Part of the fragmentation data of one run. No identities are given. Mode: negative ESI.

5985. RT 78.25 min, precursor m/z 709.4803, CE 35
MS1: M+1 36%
+++ (> 30 %): 279.283,280.252 | ++ (5–30 %): 447.222,448.208 | + (≤ 5 %): 674.516

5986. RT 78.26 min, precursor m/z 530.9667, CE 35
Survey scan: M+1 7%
+++ (> 30 %): 281.092,331.050,434.426,463.405,484.214,485.364,512.387,513.262 | ++ (5–30 %): 159.193,219.099,255.319,259.171,290.280,344.893,365.350,366.884,380.980,400.810,407.239,416.485,427.262,432.361,435.419,467.417,469.461,473.454,483.168,486.428,487.381,488.506,494.286,495.105,496.453,515.273,516.336,520.388

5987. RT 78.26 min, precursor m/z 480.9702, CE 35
+++ (> 30 %): 169.080,218.912,281.034,330.976,434.356,445.248,462.879 | ++ (5–30 %): 138.958,149.988,167.067,182.888,199.201,211.943,235.191,240.781,245.048,251.058,255.820,293.093,309.002,317.205,324.881,377.188,379.339,390.445,406.454,410.386,413.248,421.491,422.508,433.040,435.283,437.526,441.249,461.137,466.014

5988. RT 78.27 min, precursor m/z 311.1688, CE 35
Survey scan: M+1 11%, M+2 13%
+++ (> 30 %): 182.981,267.092,293.268 | ++ (5–30 %): 170.052,184.074,197.160,198.190,223.244,239.074,240.092,249.283 | + (≤ 5 %): 170.978,174.910,243.259,253.046

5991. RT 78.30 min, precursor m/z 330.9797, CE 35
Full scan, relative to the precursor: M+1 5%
+++ (> 30 %): 313.391 | + (≤ 5 %): 119.146,180.953,271.181,285.055,287.234

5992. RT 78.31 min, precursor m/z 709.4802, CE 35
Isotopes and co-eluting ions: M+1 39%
+++ (> 30 %): 279.265,280.244 | ++ (5–30 %): 447.410 | + (≤ 5 %): 448.137,647.268,676.363

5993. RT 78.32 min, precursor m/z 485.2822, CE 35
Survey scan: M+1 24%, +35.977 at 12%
+++ (> 30 %): 280.225,421.367,429.291,469.404,470.399 | ++ (5–30 %): 386.247,413.154,422.356,427.220,428.252,439.015,441.378,449.310,455.234,467.415,471.253 | + (≤ 5 %): 179.057,277.300,281.047,348.327,366.283,371.413,372.294,381.046,385.169,397.402,401.191,425.165,430.279,451.460

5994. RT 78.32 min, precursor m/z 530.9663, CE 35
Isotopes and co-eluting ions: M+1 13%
+++ (> 30 %): 280.977,325.179,330.899,471.381,484.891,487.440,491.383,494.188,512.309,513.377,515.094,519.188 | ++ (5–30 %): 213.137,218.811,268.968,277.221,297.056,301.036,341.213,343.231,357.235,381.046,419.328,426.500,431.495,434.338,435.272,439.317,442.954,457.286,460.370,469.961,470.567,495.069,497.309,503.196

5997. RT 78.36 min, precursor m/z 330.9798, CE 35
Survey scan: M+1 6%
+++ (> 30 %): 313.282 | ++ (5–30 %): 287.183,295.215,312.268 | + (≤ 5 %): 235.212,241.066,268.284,271.122,284.816,303.095,311.093

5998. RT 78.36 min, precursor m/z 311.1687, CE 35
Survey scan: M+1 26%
+++ (> 30 %): 183.027,267.236,293.321 | ++ (5–30 %): 184.084,197.028,197.971,223.229,249.281 | + (≤ 5 %): 170.007,225.270,226.087,243.031,251.229,268.002,291.257

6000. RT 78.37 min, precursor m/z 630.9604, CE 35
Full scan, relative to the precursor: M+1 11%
+++ (> 30 %): 269.258,281.102,319.178,369.067,441.420,506.773,568.342,584.659,586.680,587.542,612.428,613.129 | ++ (5–30 %): 331.010,337.143,353.095,365.138,370.104,377.978,381.046,462.816,474.234,499.424,514.317,515.562,524.150,525.329,542.519,563.063,567.093,571.370,579.398,585.305,588.382,594.510,600.571,611.296

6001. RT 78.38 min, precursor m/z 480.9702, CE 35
+++ (> 30 %): 169.002,281.006,445.442,463.304 | ++ (5–30 %): 212.810,219.099,241.849,245.172,296.844,331.138,332.083,332.865,374.025,393.323,408.869,409.501,412.929,415.361,417.099,419.689,423.761,425.363,428.461,438.789,444.085,462.337,464.470,465.286 | + (≤ 5 %): 211.990,231.061,311.336,336.418,352.930,435.779,450.422,478.286

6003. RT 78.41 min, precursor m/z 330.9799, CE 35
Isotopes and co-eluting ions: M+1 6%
+++ (> 30 %): 313.294 | ++ (5–30 %): 181.040,287.169 | + (≤ 5 %): 269.114,285.035,286.297,290.884,299.302

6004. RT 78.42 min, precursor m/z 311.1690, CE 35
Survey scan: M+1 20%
+++ (> 30 %): 182.887,267.267,293.290 | ++ (5–30 %): 170.009,184.062,197.117,223.141,249.273,283.207 | + (≤ 5 %): 198.128,205.066,225.127,226.071,243.213,291.074

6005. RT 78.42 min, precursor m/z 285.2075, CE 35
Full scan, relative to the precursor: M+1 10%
+++ (> 30 %): 267.165 | ++ (5–30 %): 223.151,241.113 | + (≤ 5 %): 268.156,269.161

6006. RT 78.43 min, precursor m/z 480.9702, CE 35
+++ (> 30 %): 169.071,281.067,331.121,375.352,435.808,437.359,462.441,464.427 | ++ (5–30 %): 219.167,228.828,269.336,324.257,337.371,347.428,381.394,391.161,393.484,395.367,408.424,410.887,421.416,423.370,434.699,445.388,449.475,463.544,465.402 | + (≤ 5 %): 212.874,227.910,244.938,333.184,343.379,386.271,412.215,427.233,441.191

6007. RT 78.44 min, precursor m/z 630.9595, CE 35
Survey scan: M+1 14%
+++ (> 30 %): 218.991,281.145,319.337,330.895,353.145,442.464,480.924,540.631,549.425,557.291,562.885,583.900,584.531,585.505,595.111,613.460 | ++ (5–30 %): 193.066,250.178,368.830,400.468,402.214,431.017,448.014,478.216,514.206,516.970,522.992,555.492,579.262,586.381,587.983,594.122,600.377,610.896,612.312

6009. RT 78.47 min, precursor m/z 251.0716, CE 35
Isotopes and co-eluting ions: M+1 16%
+++ (> 30 %): 207.145,223.132,233.041 | ++ (5–30 %): 116.984,149.113,179.038,183.187,189.041,193.156,194.034,208.037,220.126,221.982,235.213,236.255 | + (≤ 5 %): 206.208

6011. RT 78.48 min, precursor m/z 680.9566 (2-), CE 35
+++ (> 30 %): 278.525,332.262,427.140,481.103,609.595,634.957,645.110,662.302 | ++ (5–30 %): 219.013,233.183,249.289,255.302,269.069,280.352,281.141,321.878,326.163,373.314,396.272,415.845,419.448,431.329,439.179,470.933,532.368,535.337,554.063,570.982,588.570,591.487,592.569,620.817,633.149,634.066,637.411,663.612

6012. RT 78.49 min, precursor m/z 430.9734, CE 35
+++ (> 30 %): 281.027,384.817,386.446,391.115,412.254,413.267,414.183 | ++ (5–30 %): 143.167,143.881,159.996,168.993,177.111,179.797,184.851,190.188,223.062,243.164,259.167,266.122,283.065,289.284,319.234,326.128,333.212,341.195,345.267,347.259,356.344,358.367,364.768,368.201,371.303,373.178,387.295,395.353,399.001

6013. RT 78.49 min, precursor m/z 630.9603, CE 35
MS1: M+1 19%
+++ (> 30 %): 218.976,281.014,331.170,380.829,552.417,584.826,594.363 | ++ (5–30 %): 231.215,294.034,299.312,319.161,325.240,340.985,344.116,379.242,385.967,410.125,455.153,456.205,458.118,529.123,541.062,542.941,550.365,551.539,570.078,571.304,572.802,585.500,587.514,597.342,604.385,611.153,611.861,612.904,613.605

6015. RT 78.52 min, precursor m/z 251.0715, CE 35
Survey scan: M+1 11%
+++ (> 30 %): 207.163,223.144,233.192 | ++ (5–30 %): 143.130,149.039,165.052,179.142,192.151,194.078,195.102,205.024,208.126,209.208,221.198,222.178,236.280 | + (≤ 5 %): 110.064,163.012,179.894,197.223,218.886,224.047

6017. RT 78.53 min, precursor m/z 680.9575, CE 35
+++ (> 30 %): 381.150,481.131,512.088,517.094,642.226,644.067,649.413,659.644,662.095,663.208,671.250 | ++ (5–30 %): 219.036,231.142,255.153,319.256,330.983,425.205,431.316,437.414,445.533,479.106,486.231,503.098,600.581,608.278,617.336,621.446,634.364,636.581

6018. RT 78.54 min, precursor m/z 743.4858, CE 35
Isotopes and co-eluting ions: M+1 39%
+++ (> 30 %): 680.910 | ++ (5–30 %): 507.219,508.411,509.495 | + (≤ 5 %): 277.253,280.313,678.999,700.905,727.275,728.007

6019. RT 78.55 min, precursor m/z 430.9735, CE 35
+++ (> 30 %): 168.971,413.359 | ++ (5–30 %): 229.213,285.135,296.331,329.215,345.079,361.346,385.164,386.974,389.259,394.465,412.311,414.216,415.493 | + (≤ 5 %): 167.181,181.166,193.210,230.092,241.108,282.256,282.961,325.397,326.276,331.260,333.344,342.244,357.126,370.672,372.354,384.295,388.420,391.281,392.018,404.272,411.044

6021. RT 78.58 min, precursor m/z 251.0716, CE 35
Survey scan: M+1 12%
+++ (> 30 %): 206.923,207.757,209.185,222.124,223.036 | ++ (5–30 %): 96.974,117.124,149.014,150.930,163.106,165.079,168.807,181.022,182.795,189.148,192.160,204.886,220.937,230.929,233.086,235.241,235.911 | + (≤ 5 %): 166.142

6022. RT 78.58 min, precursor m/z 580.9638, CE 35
+++ (> 30 %): 281.099,319.096,331.077,381.092,403.046,493.148,518.474,535.503,536.246,537.535,563.336 | ++ (5–30 %): 218.910,221.894,340.310,359.190,365.104,376.011,379.407,395.352,399.234,407.747,435.390,449.474,466.430,496.941,505.267,506.808,512.161,519.590,534.243,544.447,545.277,547.233,551.820,561.216,562.519

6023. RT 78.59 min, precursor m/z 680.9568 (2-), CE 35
+++ (> 30 %): 219.072,281.112,431.059,593.464,660.913,661.769,662.547 | ++ (5–30 %): 211.521,250.316,300.136,331.104,381.181,398.213,412.477,417.177,419.050,434.417,439.923,445.347,486.108,504.625,522.538,532.132,563.614,583.049,595.122,597.449,608.286,612.041,636.664,637.446,644.028,645.093,652.886,665.074,665.776

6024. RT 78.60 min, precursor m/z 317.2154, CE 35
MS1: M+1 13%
+++ (> 30 %): 299.216 | + (≤ 5 %): 272.964

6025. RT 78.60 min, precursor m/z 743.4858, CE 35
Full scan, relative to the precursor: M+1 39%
+++ (> 30 %): 681.026 | ++ (5–30 %): 279.252,507.341,508.434,509.333,700.807 | + (≤ 5 %): 699.881,709.065,721.903,724.932,726.720,727.539

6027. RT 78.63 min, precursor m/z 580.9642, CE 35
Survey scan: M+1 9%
+++ (> 30 %): 281.010,512.733,519.363,534.670,562.946 | ++ (5–30 %): 168.961,282.028,303.368,313.354,319.145,330.984,337.340,365.219,366.242,381.176,412.256,422.379,430.970,460.074,469.168,493.850,497.407,501.262,511.792,513.356,518.731,523.156,524.883,533.909,535.433,537.140,540.095,541.995,545.207,547.371,563.747

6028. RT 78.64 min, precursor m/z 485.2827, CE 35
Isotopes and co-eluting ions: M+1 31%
+++ (> 30 %): 422.386,430.290,470.359,471.357 | ++ (5–30 %): 280.290,281.206,414.229,429.270,440.133,441.489,448.330,449.952,467.136,468.352,472.545 | + (≤ 5 %): 224.117,308.114,363.247,367.248,369.339,387.398,392.289,406.115,413.381,415.279,423.209,427.073,428.138,431.296,438.176,443.707,444.412,450.763,459.314,466.366,477.513

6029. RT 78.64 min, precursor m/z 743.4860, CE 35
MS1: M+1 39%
+++ (> 30 %): 509.365,680.963 | ++ (5–30 %): 279.338,507.334,508.440,699.199,700.014 | + (≤ 5 %): 256.279,526.769,701.329,717.244,724.866

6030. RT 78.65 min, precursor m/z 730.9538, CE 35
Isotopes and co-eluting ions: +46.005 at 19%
+++ (> 30 %): 331.073,431.007,471.099,479.297,489.580,510.592,528.509,541.599,646.400,649.346,684.458,686.154,691.042,696.670,712.630 | ++ (5–30 %): 231.058,240.986,339.378,354.796,379.894,407.374,419.322,438.749,443.223,460.311,481.088,487.396,575.818,606.664,642.100,651.664,666.109,667.202,673.777,687.322,713.666

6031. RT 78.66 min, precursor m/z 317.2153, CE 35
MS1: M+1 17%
+++ (> 30 %): 299.233

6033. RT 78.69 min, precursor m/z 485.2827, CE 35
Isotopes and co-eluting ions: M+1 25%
+++ (> 30 %): 280.195,421.408,469.331,470.339 | ++ (5–30 %): 281.323,413.302,422.423,428.516,429.436,430.427,455.276,467.344,471.466 | + (≤ 5 %): 373.316,386.433,387.333,439.251,448.963

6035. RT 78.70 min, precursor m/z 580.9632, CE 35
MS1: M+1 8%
+++ (> 30 %): 269.150,331.104,381.106,484.230,519.232,534.209,537.718,563.394 | ++ (5–30 %): 201.021,219.222,242.219,281.117,319.139,326.981,353.187,411.113,427.447,449.441,465.248,482.423,490.010,493.289,495.428,498.977,501.670,504.256,513.469,520.302,523.091,535.721,538.617,548.559,560.271,561.018,562.413,572.234

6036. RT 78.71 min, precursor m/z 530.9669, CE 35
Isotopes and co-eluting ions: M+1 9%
+++ (> 30 %): 280.991,325.356,331.080,471.169,513.021 | ++ (5–30 %): 218.904,242.037,269.056,282.126,301.224,315.112,318.977,381.115,394.185,434.280,435.064,442.929,457.556,459.067,461.205,462.298,465.101,467.051,468.800,470.385,473.497,485.099,487.324,490.930,494.319,501.294,503.342,507.616,511.061,512.181,521.271

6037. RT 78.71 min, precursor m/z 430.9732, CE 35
+++ (> 30 %): 169.008,281.030,386.967,412.362,413.313,414.166,415.244 | ++ (5–30 %): 163.061,197.789,227.102,231.050,254.942,257.144,261.175,283.068,314.352,327.234,355.191,365.199,371.438,384.174,385.088,387.813,393.192,395.267,411.118,427.196 | + (≤ 5 %): 127.130,185.018,218.217,242.109,269.209,319.201,326.064,339.171,403.199

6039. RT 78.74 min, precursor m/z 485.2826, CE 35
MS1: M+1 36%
+++ (> 30 %): 280.107,421.400,429.211,469.325,470.376 | ++ (5–30 %): 281.091,413.415,422.457,427.408,428.247,430.323,449.237,455.250,467.142,471.427 | + (≤ 5 %): 277.237,372.273,386.224,414.355,439.155,441.443,447.311

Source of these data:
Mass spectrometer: LTQ-FT (Thermo Fisher Scientific)
Run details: blank or medium control
Study: LC-MS analysis of parsley
